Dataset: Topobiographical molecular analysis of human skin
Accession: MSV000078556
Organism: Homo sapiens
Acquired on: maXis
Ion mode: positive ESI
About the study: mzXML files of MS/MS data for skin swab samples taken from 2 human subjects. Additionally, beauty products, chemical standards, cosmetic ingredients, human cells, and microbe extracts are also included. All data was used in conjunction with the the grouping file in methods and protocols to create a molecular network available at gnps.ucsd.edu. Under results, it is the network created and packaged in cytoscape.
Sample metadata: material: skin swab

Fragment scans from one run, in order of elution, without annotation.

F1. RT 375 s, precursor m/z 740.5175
m/z 93.0718|27, 97.0981|36, 109.1045|28, 124.0787|42, 133.0851|90, 146.0958|26, 177.1115|58, 221.1405|54, 240.1218|25, 265.2487|45, 283.1686|26, 287.1807|29, 309.2788|708, 310.2830|205, 311.2842|38, 335.2935|27, 450.2800|25, 525.2885|31, 573.3683|26, 660.4292|45, 720.6932|26, 722.9828|41, 723.4445|27, 731.9844|37, 732.5059|37, 733.0040|30, 737.4561|39, 740.5076|1000.

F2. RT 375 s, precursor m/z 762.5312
m/z 99.0453|48, 102.0687|56, 109.0997|70, 133.0850|180, 146.0934|50, 149.1369|44, 155.1013|46, 175.0972|46, 177.1137|50, 188.1010|52, 209.1821|44, 221.1357|56, 265.1637|46, 283.2580|82, 294.8489|56, 309.2785|1000, 310.2838|430, 353.3085|44, 354.3280|46, 393.2051|46, 437.2445|100, 513.6246|48, 516.8016|46, 569.3160|70, 642.5598|56, 744.9942|84, 758.5095|82, 762.5219|994.

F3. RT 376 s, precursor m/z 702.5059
m/z 133.0862|187, 168.1162|78, 177.1135|259, 199.1242|109, 221.1396|116, 227.1997|526, 228.2054|76, 241.2197|80, 243.1517|99, 254.1493|91, 255.2310|202, 256.2341|86, 265.1617|219, 276.1527|168, 309.2785|1000, 310.2828|499, 485.3126|84, 681.4410|101, 681.9453|234, 682.4386|72, 683.4433|86, 685.4723|362, 698.9611|335, 699.4576|459, 699.9653|271, 700.4628|122, 700.9522|93, 702.4995|368.

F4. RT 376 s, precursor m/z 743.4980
m/z 133.0866|131, 155.0980|48, 163.0966|56, 166.0942|50, 177.1147|54, 221.1387|63, 227.1997|71, 255.2309|275, 256.2342|53, 265.1674|66, 265.2563|48, 305.1551|44, 309.2796|1000, 310.2792|198, 393.2110|53, 437.2303|48, 569.3113|54, 572.3608|53, 722.9871|45, 723.5008|53, 732.0016|51, 734.4724|47, 736.4960|66, 736.9967|139, 740.3114|45, 740.5067|692, 741.0109|660, 741.5095|403.

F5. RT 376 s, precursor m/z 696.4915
m/z 89.0589|27, 95.0850|26, 131.0738|36, 133.0869|96, 144.0781|29, 146.0924|47, 177.1125|65, 178.1229|58, 199.1299|41, 265.2514|47, 291.2719|32, 309.2777|841, 310.2812|160, 311.2862|36, 327.2907|33, 353.2250|28, 353.3085|29, 437.2318|34, 592.0624|32, 678.9571|57, 679.4580|32, 681.4313|31, 687.9676|47, 688.4808|31, 689.4537|35, 690.4403|28, 692.3851|35, 696.4841|1000.

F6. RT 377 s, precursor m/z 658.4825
m/z 133.0851|133, 166.0894|56, 177.1130|172, 221.1373|103, 227.1995|357, 228.2018|75, 241.2178|47, 255.2316|69, 256.2394|45, 265.1615|56, 287.1538|53, 309.2778|1000, 310.2839|329, 311.2864|48, 353.3059|62, 359.2796|42, 459.2667|43, 547.3225|43, 637.4219|141, 638.4087|73, 639.4126|45, 641.4445|223, 642.4908|47, 654.9351|86, 655.4391|123, 655.9299|105, 656.4410|114, 658.4730|284.

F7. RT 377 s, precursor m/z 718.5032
m/z 89.0631|110, 102.0697|74, 113.0605|77, 124.0814|94, 133.0858|127, 139.0342|90, 153.0789|77, 166.0849|90, 177.1108|204, 210.1177|137, 266.2661|77, 283.2614|114, 309.2784|1000, 310.2826|301, 311.2888|90, 326.2126|77, 327.8700|74, 359.2175|90, 422.7358|84, 437.2347|74, 485.4335|80, 499.8008|110, 610.8434|74, 674.3458|77, 700.9641|140, 701.0280|77, 713.0046|84, 718.4943|776.

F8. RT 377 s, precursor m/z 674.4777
m/z 97.1001|34, 113.0584|30, 133.0863|156, 135.1168|29, 177.1119|52, 221.1400|34, 261.1232|34, 265.2529|35, 309.2788|895, 310.2807|294, 353.3080|31, 393.2057|27, 463.2582|34, 656.9484|52, 657.3684|29, 657.4424|43, 657.9539|43, 659.4275|46, 665.9467|70, 666.4567|38, 668.9290|59, 670.4550|34, 674.4686|1000.

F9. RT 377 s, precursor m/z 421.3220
m/z 133.0868|43, 227.2006|1000, 228.2033|160, 239.1480|48, 407.3370|105.

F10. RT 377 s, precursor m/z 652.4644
m/z 124.0803|58, 133.0853|138, 166.0910|31, 177.1131|84, 309.2779|1000, 310.2811|230, 311.2850|71, 339.1607|44, 353.3071|35, 429.3189|61, 430.3040|32, 430.6783|31, 447.2392|33, 470.3525|35, 481.2624|48, 634.9333|152, 635.4387|84, 635.9445|77, 637.4141|48, 643.9344|38, 644.4359|45, 647.1996|31, 648.8799|34, 649.3992|46, 650.0959|34, 650.4178|77, 652.4557|800.

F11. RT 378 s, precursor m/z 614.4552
m/z 133.0855|236, 149.1315|43, 155.1018|48, 177.1119|166, 178.1183|38, 188.1020|75, 199.0959|49, 199.1277|38, 221.1401|102, 227.2007|466, 228.2034|133, 243.1515|61, 254.1421|43, 263.1446|37, 276.1518|53, 309.1749|42, 309.2773|1000, 310.2833|327, 443.2957|36, 525.2986|51, 593.3827|85, 593.8860|42, 594.3815|42, 597.4239|108, 598.4263|82, 611.4089|156, 611.9124|66, 612.4249|72.

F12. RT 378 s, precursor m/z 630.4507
m/z 102.0676|50, 107.0830|30, 121.1016|26, 124.0795|44, 133.0850|115, 144.0743|38, 177.1129|25, 199.1180|24, 255.2304|41, 265.2526|32, 266.2525|33, 309.2788|763, 310.2836|181, 327.2872|27, 393.2146|26, 550.2493|30, 612.9199|64, 613.3423|31, 613.4323|85, 613.9281|50, 615.3967|60, 615.9025|28, 621.9350|55, 622.4248|56, 622.9270|33, 623.8794|29, 624.4059|49, 630.4435|1000.

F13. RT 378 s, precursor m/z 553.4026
m/z 133.0855|85, 143.1096|40, 171.1328|69, 177.1143|87, 203.1248|40, 221.1373|44, 227.2012|1000, 228.2054|283, 243.1443|39, 283.1887|39, 309.2780|191, 310.2836|89, 311.2967|48, 329.2430|54, 351.2361|40, 429.1901|42, 429.3184|287, 430.3196|123, 448.3204|46, 457.7017|39, 459.2853|39, 471.2627|56, 485.2801|40, 506.3691|40, 509.2768|48, 509.3676|77, 532.8976|44, 538.3785|40.

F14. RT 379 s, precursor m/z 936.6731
m/z 324.3268|1000, 325.3300|271, 326.3344|38, 427.3894|570, 428.3929|191, 429.3948|46, 936.6600|46.

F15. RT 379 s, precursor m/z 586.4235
m/z 107.0892|77, 109.1046|77, 126.1359|77, 133.0817|96, 166.0912|88, 177.1149|77, 283.2626|85, 309.2762|1000, 310.2817|291, 324.3326|107, 339.7075|74, 401.1895|85, 418.2069|103, 506.2627|103, 568.8971|309, 569.3987|342, 569.9050|184, 570.4072|77, 571.3766|129, 571.8766|92, 573.3608|88, 577.9004|287, 578.3081|85, 578.3892|85, 580.3849|180, 580.8736|118, 582.3888|92, 586.4175|963.

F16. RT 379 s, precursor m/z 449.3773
m/z 126.0502|44, 133.0863|25, 177.0905|20, 217.0990|25, 219.1320|21, 228.0201|23, 255.2329|58, 285.2068|21, 309.2869|42, 324.3231|52, 325.3219|35, 346.3095|77, 347.3109|66, 354.2650|23, 365.2836|20, 380.2919|19, 391.3636|43, 392.3659|16, 405.3847|29, 420.3321|22, 446.3652|49, 446.8671|39, 447.3646|37, 447.8524|22, 449.3723|1000.

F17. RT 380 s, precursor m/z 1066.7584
m/z 95.0881|32, 102.0638|32, 111.1178|34, 119.0833|29, 133.0863|58, 135.1172|29, 177.1149|29, 183.1741|29, 218.0004|34, 265.2523|52, 274.1916|29, 283.2677|29, 309.2791|488, 310.2798|102, 324.3279|255, 325.3350|41, 328.2881|29, 331.1763|29, 353.3076|31, 427.3903|194, 428.3968|60, 537.4701|35, 1031.6956|43, 1032.7267|37, 1033.7185|41, 1049.7015|31, 1051.7200|40, 1066.7476|1000.

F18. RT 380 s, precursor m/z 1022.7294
m/z 102.0678|33, 109.1026|38, 133.1047|38, 199.1355|41, 212.1343|39, 221.1370|35, 265.1775|38, 265.2541|44, 283.2623|68, 284.2641|82, 300.1887|36, 309.1877|85, 309.2801|489, 310.2843|181, 311.2913|36, 312.2992|47, 324.3275|396, 325.3286|117, 427.3914|74, 428.3926|50, 429.3230|43, 461.2566|38, 520.3246|35, 711.4055|36, 987.7050|58, 1005.6967|46, 1006.7151|38, 1022.7225|1000.

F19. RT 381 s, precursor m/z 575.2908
m/z 107.0131|48, 142.9377|52, 193.0648|42, 195.2214|23, 221.0740|23, 234.0720|39, 239.0930|50, 265.1018|34, 283.1120|23, 287.1423|36, 309.1320|25, 309.2814|42, 320.2271|32, 324.3195|23, 383.2634|23, 411.2993|23, 451.2919|35, 451.3632|55, 455.3329|59, 471.3300|48, 493.3318|28, 495.3260|65, 496.4227|408, 497.4268|133, 498.4174|37, 526.2974|44, 573.3455|46, 575.2842|1000.

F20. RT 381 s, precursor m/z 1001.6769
m/z 126.0553|96, 133.0856|177, 206.0826|85, 221.1348|99, 252.1611|85, 283.2641|110, 324.3257|1000, 325.3281|331, 326.3345|99, 346.3059|173, 348.7704|85, 391.3643|316, 392.3730|158, 427.3905|798, 428.3988|357, 449.3683|371, 455.3238|107, 485.3111|88, 490.3038|88, 491.3212|129, 575.2855|404, 576.2845|99, 577.2883|129, 791.0104|92, 792.4929|88, 997.6520|110, 999.6224|140, 1001.6718|676.

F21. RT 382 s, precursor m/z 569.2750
m/z 100.9880|32, 115.0032|25, 145.0171|46, 163.0280|83, 189.0419|98, 207.0545|116, 225.1529|90, 233.0689|143, 241.1455|45, 243.1628|101, 251.0818|62, 252.0791|27, 261.1731|104, 269.1794|43, 287.1890|166, 309.2776|55, 313.2013|55, 314.2014|36, 331.2153|119, 349.2195|25, 357.2333|43, 375.2434|81, 401.2571|50, 419.2678|27, 489.3176|221, 490.3199|88, 491.3217|27, 569.2683|1000.

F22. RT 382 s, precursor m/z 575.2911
m/z 142.9388|58, 146.0936|14, 151.0320|18, 195.0569|20, 221.0750|31, 239.0873|31, 243.1155|25, 255.0741|14, 287.1462|17, 309.2764|14, 310.2857|18, 363.2458|21, 363.2762|14, 383.2654|17, 407.2791|18, 408.3453|15, 451.3671|33, 455.3336|54, 456.3376|16, 471.3347|23, 493.3369|35, 495.3246|40, 496.4214|353, 497.4240|104, 498.4293|30, 552.6757|16, 573.2615|27, 575.2842|1000.

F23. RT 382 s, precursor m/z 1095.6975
m/z 133.0855|90, 177.1117|75, 195.1223|30, 213.2206|34, 257.2465|69, 258.2568|31, 283.1760|89, 451.3645|153, 452.3643|55, 468.3900|1000, 469.3919|333, 470.3981|74, 473.3460|808, 474.3479|143, 548.3465|464, 549.3500|138, 550.3476|55, 553.3006|130, 1015.7305|42, 1020.6864|43.

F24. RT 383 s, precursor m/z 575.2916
m/z 107.0111|11, 131.0067|11, 133.0866|16, 142.9381|17, 177.1125|12, 195.0581|21, 221.1364|14, 227.1623|13, 239.0908|11, 239.1457|18, 283.1114|13, 301.2792|12, 309.2787|34, 327.2068|28, 411.3028|12, 451.3627|22, 455.3333|26, 456.3376|12, 471.3280|19, 493.3285|20, 495.3268|46, 495.3858|80, 496.4194|326, 497.4240|95, 498.4266|19, 573.2594|24, 573.3657|13, 575.2843|1000.

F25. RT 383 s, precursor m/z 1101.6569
m/z 468.3876|101, 469.3935|45, 473.3456|1000, 474.3489|248, 475.3533|45, 553.3001|89, 575.2830|57.

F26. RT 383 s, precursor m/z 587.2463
m/z 133.0854|142, 148.9755|157, 150.9709|165, 151.0956|102, 162.9875|161, 185.0002|110, 197.0072|114, 205.0103|134, 207.0138|449, 209.0136|138, 223.0192|134, 249.0432|173, 251.0403|122, 309.2788|319, 347.1822|134, 373.2072|118, 451.3649|563, 495.3860|146, 505.2783|193, 506.2826|130, 507.2827|217, 508.2961|106, 509.2818|197, 511.4333|118, 512.4121|272, 584.2455|114, 585.2425|413, 587.2397|1000.

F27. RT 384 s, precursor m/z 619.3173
m/z 107.0077|15, 133.0870|18, 142.9399|22, 152.0377|15, 177.1080|14, 193.0411|15, 195.0596|22, 239.0848|23, 243.1207|19, 265.0984|17, 283.2674|15, 284.1832|12, 287.1440|15, 319.2132|14, 363.2467|25, 371.2297|16, 451.2985|14, 496.4137|26, 499.3612|148, 500.3654|44, 515.3502|26, 539.3495|20, 540.4498|138, 541.4505|74, 542.4526|19, 616.2964|19, 617.2847|17, 619.3094|1000.

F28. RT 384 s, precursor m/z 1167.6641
m/z 517.3708|206, 518.3737|125, 519.3755|55, 575.2816|49, 613.2936|43, 619.3100|1000, 620.3126|332, 621.3115|90, 1069.6667|33.

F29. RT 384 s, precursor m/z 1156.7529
m/z 133.0853|64, 177.1127|52, 257.2458|43, 265.1622|33, 473.3437|136, 474.3488|34, 495.3902|79, 496.3958|68, 512.4141|233, 513.4203|74, 517.3711|1000, 518.3748|151, 533.3369|80, 534.3458|46, 569.2674|60, 592.3696|174, 593.3731|43, 597.3269|208, 598.3304|58, 613.2918|251, 614.2955|53, 1059.7460|43, 1064.7075|68, 1144.6483|39.

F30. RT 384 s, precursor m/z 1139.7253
m/z 118.0958|40, 133.0857|191, 134.0870|51, 195.1240|46, 213.2208|42, 257.2456|61, 258.2544|40, 283.2606|91, 301.2734|66, 327.2027|82, 363.3098|51, 451.3586|45, 452.3599|40, 468.3862|122, 473.3440|82, 495.3889|85, 509.2686|63, 512.4142|1000, 513.4199|227, 514.4241|67, 517.3699|785, 518.3708|126, 548.3438|66, 591.2571|66, 592.3715|312, 593.3715|82, 594.3708|72, 597.3246|192.

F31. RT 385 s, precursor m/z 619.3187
m/z 131.0117|11, 133.0873|13, 142.9391|21, 168.1085|9, 177.1119|9, 195.0614|16, 237.0710|11, 239.0876|36, 243.1218|12, 265.1006|9, 283.1102|10, 287.1455|14, 309.1262|13, 363.2477|13, 371.2249|12, 427.3070|8, 455.3312|13, 499.3597|74, 500.3599|52, 515.3516|21, 537.3557|20, 539.3519|26, 539.4129|36, 540.3639|10, 540.4456|153, 541.4515|49, 617.2844|23, 619.3098|1000.

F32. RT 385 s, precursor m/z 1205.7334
m/z 512.4158|79, 517.3713|1000, 518.3745|238, 519.3769|42, 533.3375|35, 597.3272|179, 598.3305|54, 613.2919|121, 614.2958|38, 619.3097|360, 620.3126|65, 1108.7335|38.

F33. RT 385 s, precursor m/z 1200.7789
m/z 133.0857|32, 495.3883|115, 512.4150|201, 513.4186|46, 517.3718|1000, 518.3742|129, 533.3376|34, 592.3732|126, 593.3742|36, 597.3263|147, 613.2943|153, 614.2966|32, 1103.7760|33, 1108.7327|37.

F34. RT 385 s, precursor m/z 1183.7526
m/z 133.0860|138, 177.1126|116, 213.2212|47, 257.2473|77, 301.2734|95, 327.2017|121, 328.2102|30, 495.3877|235, 496.3895|66, 512.4160|1000, 513.4188|300, 514.4205|47, 517.3708|740, 518.3766|145, 592.3737|448, 593.3732|174, 594.3772|44, 597.3251|194, 598.3307|33.

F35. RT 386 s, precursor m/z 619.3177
m/z 133.0871|87, 142.9383|31, 177.1128|79, 213.2237|22, 221.1385|25, 237.0614|20, 239.0866|46, 257.0679|23, 257.2475|92, 265.1621|19, 287.1412|21, 301.2723|44, 309.1287|20, 371.2289|72, 372.2318|20, 373.2303|19, 451.3575|27, 495.3889|25, 499.3611|118, 500.3661|42, 515.3541|24, 516.3535|24, 539.3575|20, 539.4156|556, 540.4328|191, 541.4418|87, 617.2907|24, 619.3093|1000.

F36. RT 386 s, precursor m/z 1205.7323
m/z 512.4170|81, 513.4193|34, 517.3711|1000, 518.3747|262, 519.3766|58, 533.3362|35, 597.3279|216, 598.3317|74, 613.2935|204, 614.2963|53, 619.3104|443, 620.3128|79, 1108.7372|74.

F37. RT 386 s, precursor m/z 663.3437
m/z 133.0243|17, 133.0850|28, 142.9383|18, 195.0592|17, 221.1401|15, 239.0848|31, 283.1083|15, 283.2606|25, 287.1496|42, 309.1289|18, 319.2203|19, 323.2570|14, 363.2514|22, 455.3392|18, 499.3531|15, 540.4501|32, 543.3870|283, 544.3884|98, 545.3892|18, 559.3884|21, 561.3964|77, 562.3994|141, 563.4050|101, 564.4059|34, 565.4041|14, 584.4741|38, 660.3062|15, 663.3363|1000.

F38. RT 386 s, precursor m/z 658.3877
m/z 189.0443|30, 207.0547|37, 233.0687|45, 251.0802|33, 561.3976|1000, 562.4008|312, 563.4058|74, 577.3708|48.

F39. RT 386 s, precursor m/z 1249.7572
m/z 517.3718|96, 518.3734|38, 556.4390|62, 561.3989|1000, 562.4017|220, 563.4054|53, 597.3297|32, 613.2943|53, 619.3107|38, 636.3981|36, 641.3541|252, 642.3577|72, 657.3201|82, 658.3832|65, 663.3380|376, 664.3383|66.

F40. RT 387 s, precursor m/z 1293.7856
m/z 556.4429|61, 561.3984|1000, 562.4015|252, 563.4031|32, 636.3992|36, 641.3548|240, 642.3564|84, 657.3188|138, 658.3231|34, 658.3796|54, 663.3356|316, 664.3389|74.

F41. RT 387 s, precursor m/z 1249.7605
m/z 517.3704|110, 539.4124|33, 556.4411|63, 561.3974|1000, 562.3999|261, 563.4017|71, 613.2928|68, 619.3119|31, 636.3948|45, 637.4036|46, 641.3547|272, 642.3594|93, 657.3191|121, 658.3232|51, 658.3817|55, 663.3381|367, 664.3431|91.

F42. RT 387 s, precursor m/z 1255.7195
m/z 561.3960|179, 562.3999|113, 563.3952|45, 619.3104|92, 641.3560|46, 657.3163|46, 663.3362|1000, 664.3384|230, 665.3342|130.

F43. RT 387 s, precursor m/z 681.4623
m/z 221.1376|38, 283.2605|32, 539.4155|31, 556.4410|33, 561.3967|120, 583.4419|157, 584.4714|291, 585.4770|69, 600.4681|1000, 601.4703|311, 602.4714|109, 605.4231|394, 606.4245|40, 678.4480|42, 679.3069|155, 679.4468|42.

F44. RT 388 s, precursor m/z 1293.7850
m/z 539.4147|38, 540.4197|31, 556.4436|62, 561.3992|1000, 562.4033|370, 563.4036|77, 577.3665|38, 605.4222|94, 606.4243|44, 636.4020|33, 637.4091|36, 638.3996|32, 641.3536|346, 642.3557|129, 643.3627|34, 657.3190|224, 658.3232|106, 658.3808|44, 659.3275|50, 659.3841|35, 663.3375|397, 664.3405|100, 685.3778|35, 707.3585|38, 1276.7341|44, 1277.7524|37.

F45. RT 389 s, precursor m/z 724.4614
m/z 283.2625|42, 600.4719|33, 627.4683|157, 628.4980|142, 629.5018|38, 644.4952|1000, 645.4973|347, 646.5011|85, 649.4504|176, 721.4713|468, 722.4747|198.

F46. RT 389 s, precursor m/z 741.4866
m/z 133.0861|41, 233.0685|44, 255.2318|60, 627.4634|42, 644.4952|1000, 645.4968|336, 646.4988|81, 649.4498|769, 650.4548|30.

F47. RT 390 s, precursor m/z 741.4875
m/z 255.2318|71, 644.4942|1000, 645.4988|341, 646.4998|75, 649.4504|654.

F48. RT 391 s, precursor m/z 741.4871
m/z 133.0873|42, 233.0727|40, 255.2323|83, 644.4949|1000, 645.4984|323, 646.5007|82, 649.4506|587.

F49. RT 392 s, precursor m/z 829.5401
m/z 233.0695|36, 255.2311|33, 277.0941|33, 732.5472|1000, 733.5523|366, 734.5531|81, 737.5037|917, 738.5057|45, 825.5551|167, 826.5585|252, 827.5607|74.

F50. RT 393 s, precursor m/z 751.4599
m/z 124.9547|42, 133.0486|129, 177.0618|100, 213.1585|39, 221.0737|87, 257.1736|137, 258.1760|48, 283.1822|53, 301.1867|72, 309.1064|81, 353.1148|58, 354.1223|57, 397.1284|59, 398.1358|34, 441.1401|37, 503.1617|86, 583.2828|37, 627.2830|35, 631.2596|117, 632.2623|83, 649.2643|70, 650.2715|134, 651.2689|114, 671.3021|1000, 672.3073|380, 673.3035|106, 674.3037|44, 705.8108|36.

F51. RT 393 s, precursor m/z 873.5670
m/z 133.0471|36, 177.0592|35, 233.0026|37, 255.1616|34, 776.3533|1000, 777.3558|339, 778.3594|112, 781.3072|806, 782.3075|125.
